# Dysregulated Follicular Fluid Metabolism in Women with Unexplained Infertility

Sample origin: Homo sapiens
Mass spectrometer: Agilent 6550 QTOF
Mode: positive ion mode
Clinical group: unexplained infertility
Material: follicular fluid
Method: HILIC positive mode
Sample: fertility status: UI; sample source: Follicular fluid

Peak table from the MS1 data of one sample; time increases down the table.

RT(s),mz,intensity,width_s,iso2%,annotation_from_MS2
966,326.1720,3.5e4,588,7,
966,176.0721,3.2e4,303,-,
966,409.2083,2.7e4,408,-,
969,143.0800,3.9e4,538,-,
969,380.1826,2.6e4,583,-,
973,235.0596,6.8e5,135,-,
973,297.1454,6.8e4,618,-,
973,353.0816,5.1e4,29,-,
973,369.0553,2.9e4,29,11,
973,151.0393,2.7e4,39,-,
976,191.0718,3.4e4,172,-,
976,262.0701,2.0e4,148,-,
979,275.1033,7.8e4,184,-,
983,331.1227,1.2e5,24,-,
983,204.0673,6.5e4,183,-,
987,136.0604,2.4e4,473,-,
990,274.2718,7.9e4,35,-,
994,609.2762,1.0e5,75,7,C33H41N2O9+
994,230.2456,3.9e4,36,-,
994,302.3029,3.1e4,32,67,
994,284.3286,2.7e4,29,-,
994,330.3336,2.4e4,29,-,
994,258.2766,2.0e4,32,-,
1001,338.3393,1.6e5,14,-,
1001,391.2815,1.4e5,14,-,
1001,149.0239,8.3e4,93,-,
1001,377.0015,3.9e4,37,46,
1001,413.2619,2.0e4,14,-,
1004,419.3120,6.3e4,14,-,
1004,375.0033,1.9e4,37,-,
1008,662.4947,2.9e4,15,-,
1012,758.5627,2.1e4,16,-,PC 34:2; C42H80NO8P [M+H]+
1012,375.2587,2.0e4,42,-,
1016,515.4083,2.6e4,19,-,
1020,663.4495,3.0e5,16,8,
1020,565.5621,8.1e4,20,6,
1020,680.4745,2.3e4,16,-,C42H67NO4P+
1024,813.6774,2.8e4,24,-,SM 42:2;O2; C47H93N2O6P [M+H]+
1028,628.5455,1.9e4,20,-,
1036,656.5767,3.0e4,19,-,
1040,336.1561,5.5e4,626,-,
1040,684.6084,3.0e4,23,-,
1043,279.1350,5.7e4,659,-,
1043,320.1613,4.1e4,626,-,
1043,712.6389,2.4e4,19,-,
1048,740.6692,2.6e4,19,-,
1051,794.7168,6.2e4,19,-,
1051,896.7631,5.1e4,16,-,
1051,768.7005,3.9e4,19,-,
1051,806.7165,3.1e4,19,-,
1051,792.7004,2.9e4,19,-,
1051,780.7007,2.7e4,16,-,
1051,766.6851,2.7e4,19,-,
1055,369.3487,1.1e5,23,4,
1055,898.7777,1.0e5,15,-,
1055,822.7477,8.2e4,19,-,
1055,796.7317,6.1e4,19,11,
1055,820.7323,5.6e4,19,-,
1055,872.7631,5.6e4,15,-,
1055,808.7322,5.4e4,15,-,
1055,834.7471,3.6e4,15,-,
1055,782.7158,3.2e4,19,-,
1055,666.6126,3.1e4,23,24,
1055,846.7472,2.8e4,15,-,
1059,876.7947,1.4e5,20,30,
1059,874.7792,1.2e5,19,-,
1059,850.7789,9.8e4,20,23,
1059,900.7935,8.1e4,19,-,
1059,902.8091,7.2e4,20,30,
1059,848.7636,6.9e4,19,-,
1059,824.7618,4.9e4,20,12,
1059,836.7623,3.8e4,16,-,
1059,810.7464,3.8e4,19,12,
1062,341.3021,1.9e4,55,-,
1267,250.9863,4.6e5,16,-,
1267,326.8969,4.7e4,16,-,
1267,265.0013,4.4e4,16,-,
1267,223.9747,3.9e4,16,-,
1267,473.9539,2.6e4,16,-,
1267,288.9411,2.2e4,16,-,
